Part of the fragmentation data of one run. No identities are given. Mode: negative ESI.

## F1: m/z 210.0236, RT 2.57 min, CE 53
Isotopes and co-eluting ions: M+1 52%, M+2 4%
      mass  rel_int %
   61.0345          6
   79.9577         96
  130.0674        100
  208.1538          9
  210.0238         62

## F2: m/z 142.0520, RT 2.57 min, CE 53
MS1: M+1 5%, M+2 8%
      mass  rel_int %
   91.9739         64
   98.0258         61
  110.9001         18
  142.0524        100

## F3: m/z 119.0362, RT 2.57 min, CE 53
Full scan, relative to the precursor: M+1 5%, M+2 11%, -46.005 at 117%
      mass  rel_int %
   72.9933         69
   75.0091         39
   82.1168         21
  119.0363        100

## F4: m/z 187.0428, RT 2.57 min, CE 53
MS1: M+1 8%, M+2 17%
      mass  rel_int %
   73.9016         12
   91.9763         36
  115.0222        100
  117.1182         11
  187.0430         95

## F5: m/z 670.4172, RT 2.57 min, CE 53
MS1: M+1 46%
      mass  rel_int %
   51.9087          8
   61.9883        100
   91.9761         11
  431.3887         12
  432.7363         11
  607.4218         36

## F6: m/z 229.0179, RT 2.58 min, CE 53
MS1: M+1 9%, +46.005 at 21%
      mass  rel_int %
   79.9580         20
   91.9744         18
  149.0619        100
  224.7985         14
  229.0180         29

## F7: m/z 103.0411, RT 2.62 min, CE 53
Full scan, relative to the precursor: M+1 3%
      mass  rel_int %
   57.0343         58
   59.0136        100
   73.0297         34
  103.0412         72

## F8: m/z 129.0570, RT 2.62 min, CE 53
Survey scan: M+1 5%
      mass  rel_int %
   50.4728         68
   51.7979         67
   59.8236         74
   64.1057         88
   84.9437        100
   92.7363         82

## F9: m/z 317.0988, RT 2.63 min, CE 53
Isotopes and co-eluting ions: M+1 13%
      mass  rel_int %
   54.1245         21
   89.0253        100
  102.0910         26
  126.5204         28
  202.5651         28
  220.4944         30
  272.2982         28

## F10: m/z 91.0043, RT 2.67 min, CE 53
      mass  rel_int %
   51.9805         88
   53.9932        100
   87.9516         84

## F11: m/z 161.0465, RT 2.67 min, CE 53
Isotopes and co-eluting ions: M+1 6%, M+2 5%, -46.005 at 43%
      mass  rel_int %
   55.1748         57
   57.0344         90
   88.7670         58
   99.0464        100
  113.3207         63
  131.4525         77

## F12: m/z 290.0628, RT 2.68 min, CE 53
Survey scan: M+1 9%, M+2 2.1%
      mass  rel_int %
   62.0578         28
   91.9741        100
   96.9674         30
  197.2057         32

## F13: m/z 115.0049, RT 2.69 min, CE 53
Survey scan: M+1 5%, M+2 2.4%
      mass  rel_int %
   71.0139        100
   87.8643         55
   91.9723         90
   96.5443         50

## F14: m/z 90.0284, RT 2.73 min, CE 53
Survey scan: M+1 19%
      mass  rel_int %
   52.2484          2
   52.6101          2
   53.0894          2
   56.8167          2
   60.8009          2
   61.7906          2
   62.8895          2
   72.0175          3
   79.4890          3
   85.7439          2
   85.8608          3
   90.0284        100

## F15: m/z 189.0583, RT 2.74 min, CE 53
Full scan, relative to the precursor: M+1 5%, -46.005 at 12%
      mass  rel_int %
   52.0719         11
   63.0935         12
   68.9737         14
   71.0140         24
   89.0254         28
   91.9759         34
  115.0223         54
  115.9221         17
  117.0377         33
  189.0580        100

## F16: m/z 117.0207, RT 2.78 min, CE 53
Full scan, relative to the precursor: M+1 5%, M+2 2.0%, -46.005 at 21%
      mass  rel_int %
   71.0506         10
   73.0297        100
   91.9765         20
   99.9269         40
  117.0209         17

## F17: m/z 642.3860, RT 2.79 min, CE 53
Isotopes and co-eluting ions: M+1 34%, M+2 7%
      mass  rel_int %
   60.9254         22
   61.9882        100
   70.9187         24
  178.8964         28

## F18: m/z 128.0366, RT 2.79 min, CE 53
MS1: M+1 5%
      mass  rel_int %
   53.9690          2
   82.0301          2
   91.9757          3
  128.0367        100

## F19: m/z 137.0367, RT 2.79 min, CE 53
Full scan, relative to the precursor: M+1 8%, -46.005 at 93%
      mass  rel_int %
   93.0356         22
   94.0308        100
  137.0369         52

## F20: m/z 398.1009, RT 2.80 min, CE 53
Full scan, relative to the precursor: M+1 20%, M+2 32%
      mass  rel_int %
   56.0634         14
   59.0137         45
   71.0139         23
   72.9933         51
   96.1207         17
  266.3227         15
  266.9207         13
  311.1306         15
  322.0407         19
  398.1018        100

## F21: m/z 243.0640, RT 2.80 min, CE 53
      mass  rel_int %
   93.0355          9
   96.9611          3
  119.0516        100
  163.0413         26

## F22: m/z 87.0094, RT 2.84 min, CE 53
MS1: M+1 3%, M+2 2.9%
      mass  rel_int %
   51.2183         12
   56.4849         12
   60.6963         12
   64.2884         11
   66.4811         12
   87.0093        100

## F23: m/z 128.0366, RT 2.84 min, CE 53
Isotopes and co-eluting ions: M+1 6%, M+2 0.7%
      mass  rel_int %
   84.9441         63
   86.0251         76
   91.9728         74
   91.9773        100

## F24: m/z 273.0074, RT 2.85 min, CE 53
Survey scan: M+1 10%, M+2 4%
      mass  rel_int %
   79.9766          7
   81.9537         10
  133.0310         37
  134.0387        100
  137.0258         17
  149.0620         17
  178.0281         42
  180.0327         20
  193.0514         79
  195.0578         14
  240.0167          8

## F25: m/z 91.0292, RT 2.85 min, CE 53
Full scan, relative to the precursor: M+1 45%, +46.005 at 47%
      mass  rel_int %
   50.0196         16
   62.1520         12
   66.6800         14
   67.1553         14
   81.5865         15
   81.5916         13
   91.0293        100

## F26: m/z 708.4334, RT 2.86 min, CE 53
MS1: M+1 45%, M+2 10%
      mass  rel_int %
   59.0137         30
   62.9086         35
   90.8832         31
   91.9750        100
  217.1924         30
  218.2711         30
  403.3573         61
  450.3515         35
  659.3411         37
  676.4812         36

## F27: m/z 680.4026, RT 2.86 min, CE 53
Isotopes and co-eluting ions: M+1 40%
      mass  rel_int %
   54.0131         43
   91.9715         98
   91.9775        100
  115.1042         44
  183.0812         43
  214.0495         43
  219.1898         50
  245.0243         53
  375.3285         91
  551.3620         65

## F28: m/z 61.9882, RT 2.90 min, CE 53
      mass  rel_int %
   61.9883        100

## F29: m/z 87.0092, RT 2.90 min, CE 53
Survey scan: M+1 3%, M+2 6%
      mass  rel_int %
   65.0058         19
   87.0095        100

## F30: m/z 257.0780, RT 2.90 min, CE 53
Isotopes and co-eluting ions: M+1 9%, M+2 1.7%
      mass  rel_int %
   51.6943         65
   56.4710         61
  152.7811         79
  221.4794        100

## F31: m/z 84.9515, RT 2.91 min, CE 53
      mass  rel_int %
   52.9610          1
   63.9719          1
   68.9563         15
   84.9517        100

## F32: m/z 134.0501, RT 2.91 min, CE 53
      mass  rel_int %
   74.1028          6
   97.8765          7
  111.9849          6
  134.0503        100

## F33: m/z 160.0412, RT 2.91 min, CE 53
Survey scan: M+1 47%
      mass  rel_int %
   64.0339          4
   92.0516          6
  116.0518          4
  120.1165          4
  126.8680          4
  160.0418        100

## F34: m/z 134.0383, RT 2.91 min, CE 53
      mass  rel_int %
   92.6556         25
   96.5253         27
  134.0390        100

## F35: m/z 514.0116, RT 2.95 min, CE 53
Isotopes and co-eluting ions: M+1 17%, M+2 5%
      mass  rel_int %
   81.9863         15
   91.9732         20
  113.9885         18
  133.0314         25
  134.0384         88
  160.0417         62
  178.0276         33
  193.0519        100
  207.0098         17
  208.8799         21
  257.8485         17
  273.0097         20
  339.3644         18
  423.9413         18
  434.0531         23
  479.1751         23

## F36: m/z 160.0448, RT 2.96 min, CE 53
      mass  rel_int %
   58.0295          2
   92.0513          4
  113.0442          1
  116.0516          3
  118.0315          2
  118.0519          2
  160.0416        100

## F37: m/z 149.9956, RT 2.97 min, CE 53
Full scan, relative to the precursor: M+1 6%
      mass  rel_int %
   51.2496         25
   51.9356         23
   58.3481         25
   69.1433         26
   74.3247         26
   89.1815         31
  106.0058         42
  120.6861         31
  131.4246         28
  149.9958        100

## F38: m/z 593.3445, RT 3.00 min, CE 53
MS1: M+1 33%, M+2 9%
      mass  rel_int %
   92.9583         80
  131.0993         89
  138.8867         83
  300.9947         84
  330.9393        100
  574.2756         92

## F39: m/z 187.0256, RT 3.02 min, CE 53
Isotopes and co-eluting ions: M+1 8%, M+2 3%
      mass  rel_int %
   91.9742         14
   99.0458         20
  115.0222        100
  125.0260         60
  158.8155         16
  187.0266         32

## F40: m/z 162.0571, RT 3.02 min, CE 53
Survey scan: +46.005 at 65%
      mass  rel_int %
   61.8926         12
   70.1025         11
   85.8905         12
  160.0421         95
  162.0575        100

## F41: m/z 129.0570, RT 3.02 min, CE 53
      mass  rel_int %
   51.7218         56
   71.8972         55
   75.4801         58
   90.4538         76
   90.8335         72
   91.9745        100
   92.3544         85

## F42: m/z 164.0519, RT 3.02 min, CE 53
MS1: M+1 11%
      mass  rel_int %
   50.2926         66
   66.0097         66
  110.5445         69
  111.8212         72
  120.0552        100
  130.5984         69
  147.0424         75
  154.7099         69

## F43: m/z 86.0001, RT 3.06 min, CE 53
      mass  rel_int %
   50.9650         17
   66.9367         20
   77.0567         21
   86.0002        100

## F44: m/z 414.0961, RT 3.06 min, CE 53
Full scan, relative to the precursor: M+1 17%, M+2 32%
      mass  rel_int %
   71.0139         37
   72.9935         47
   91.9740         38
  170.9797         33
  394.8887         32
  414.0964        100

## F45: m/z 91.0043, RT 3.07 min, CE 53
      mass  rel_int %
   50.1475         66
   56.5174         81
   71.5791         75
   81.3896        100
   85.3598         84

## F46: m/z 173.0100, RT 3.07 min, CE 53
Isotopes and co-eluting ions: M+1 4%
      mass  rel_int %
   56.8236         17
   62.2866         15
   78.7563         20
   91.9765         53
   93.0355         38
  111.0105        100

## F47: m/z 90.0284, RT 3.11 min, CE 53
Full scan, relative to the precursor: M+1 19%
      mass  rel_int %
   57.1634          2
   90.0285        100

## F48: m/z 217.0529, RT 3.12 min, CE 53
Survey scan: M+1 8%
      mass  rel_int %
   73.7039          7
   90.4166          6
   91.9768          6
   95.5772          6
  115.0222        100
  217.0532         43

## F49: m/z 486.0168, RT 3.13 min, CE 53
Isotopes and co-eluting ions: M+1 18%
      mass  rel_int %
   98.0441         33
  109.8464         40
  160.0418        100
  264.1170         50
  278.3081         41
  459.8539         40

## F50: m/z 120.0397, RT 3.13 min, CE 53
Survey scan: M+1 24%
      mass  rel_int %
   94.9771         26
  100.4559         25
  120.0397        100

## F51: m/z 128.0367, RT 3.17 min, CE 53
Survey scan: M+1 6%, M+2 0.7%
      mass  rel_int %
   82.0302          3
   84.0458          1
   91.9737          1
  118.0144          1
  128.0366        100

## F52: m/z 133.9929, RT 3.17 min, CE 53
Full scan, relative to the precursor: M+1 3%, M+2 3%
      mass  rel_int %
   79.9578         20
   80.9656        100
  133.9926         13

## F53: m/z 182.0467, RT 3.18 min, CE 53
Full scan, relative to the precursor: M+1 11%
      mass  rel_int %
   78.0718         11
  108.0470         82
  129.0324         12
  138.0575        100
  182.0462         60

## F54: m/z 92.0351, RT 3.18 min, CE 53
      mass  rel_int %
   57.0843         30
   81.4770         31
   92.0350        100

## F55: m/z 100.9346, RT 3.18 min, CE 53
      mass  rel_int %
   58.0817         46
   67.9005         50
  100.9343        100

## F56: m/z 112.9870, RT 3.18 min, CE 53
      mass  rel_int %
   53.3109         17
   65.1288         16
   68.9959        100
   75.1373         20
   78.6885         20
   80.2575         20
   81.9535         51

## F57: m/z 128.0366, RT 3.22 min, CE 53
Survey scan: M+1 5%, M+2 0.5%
      mass  rel_int %
   51.7825         76
   53.0073         89
   60.7746         85
   70.4035        100
   84.9436         98
   88.6828         87
   96.5747         89
  120.3976         82

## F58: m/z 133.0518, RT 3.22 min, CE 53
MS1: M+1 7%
      mass  rel_int %
   59.0629         13
   71.0140         27
   72.9935         30
   75.0091         23
   87.0098         26
  133.0520        100

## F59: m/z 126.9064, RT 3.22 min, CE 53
      mass  rel_int %
   91.9737          1
  126.9065        100

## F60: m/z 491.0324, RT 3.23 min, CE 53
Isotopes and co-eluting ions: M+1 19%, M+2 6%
      mass  rel_int %
   54.7331         82
   93.5365         79
  148.5917         80
  172.0370        100
  296.1545         97

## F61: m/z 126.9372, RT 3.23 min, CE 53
      mass  rel_int %
  126.9064        100

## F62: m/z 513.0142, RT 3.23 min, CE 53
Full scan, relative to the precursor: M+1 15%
      mass  rel_int %
   79.9574         54
  119.0520         96
  121.0312         53
  121.0672        100
  148.1785         43
  155.1776         52
  165.0572        100

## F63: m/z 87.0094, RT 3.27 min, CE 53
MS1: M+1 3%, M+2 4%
      mass  rel_int %
   79.9686         21
   87.0093        100

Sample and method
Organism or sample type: Rattus norvegicus
Acquired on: Thermo Q Exactive Orbitrap
Sample: time: 3 weeks treatment; health: control (group housed); material: serum; treatment: vehicle (saline); chromatography: HILIC; SeQuant ZIC-HILIC (150 x 2.1mm,5um); group: Control
Title: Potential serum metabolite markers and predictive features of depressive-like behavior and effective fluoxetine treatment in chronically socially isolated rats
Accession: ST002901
